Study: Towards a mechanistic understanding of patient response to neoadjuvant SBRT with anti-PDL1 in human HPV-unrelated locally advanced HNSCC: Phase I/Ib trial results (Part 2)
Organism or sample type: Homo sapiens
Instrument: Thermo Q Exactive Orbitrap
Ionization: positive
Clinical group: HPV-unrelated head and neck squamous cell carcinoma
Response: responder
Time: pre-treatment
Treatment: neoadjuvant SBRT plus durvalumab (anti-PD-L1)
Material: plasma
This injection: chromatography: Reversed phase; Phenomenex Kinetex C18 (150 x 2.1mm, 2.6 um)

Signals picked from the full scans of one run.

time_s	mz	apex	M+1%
239	199.029	8.6e5	-
239	99.014	2.3e6	-
239	155.991	2.1e6	-
239	179.014	6.9e5	-
239	144.982	6.8e6	5
239	167.998	5.3e6	4
239	90.507	2.9e6	-
239	169.977	2.6e6	-
239	126.972	1.2e6	-
239	111.968	1.2e6	-
239	112.967	6.7e5	-
239	168.999	5.0e5	-
240	98.014	1.1e6	-
240	117.028	5.2e5	-
241	68.993	1.1e6	-
241	137.987	5.7e6	-
241	128.951	4.3e6	-
241	111.984	2.0e6	-
241	115.964	1.8e6	-
241	97.969	1.0e6	-
241	201.008	9.1e5	-
241	242.034	8.4e5	-
241	166.991	7.4e5	-
241	171.034	6.4e5	-
241	130.008	5.9e5	-
243	68.993	7.8e5	-
243	90.507	1.9e6	-
244	227.982	1.5e6	-
244	252.071	5.3e5	-
244	88.509	4.8e5	-
245	90.507	1.7e6	-
247	199.988	5.8e6	3
247	158.961	3.7e6	-
247	143.040	1.8e6	-
247	186.956	1.7e6	5
247	190.993	1.5e6	5
249	171.993	2.3e6	-
249	162.998	1.8e6	-
249	242.982	7.7e5	9
252	130.533	5.8e5	-
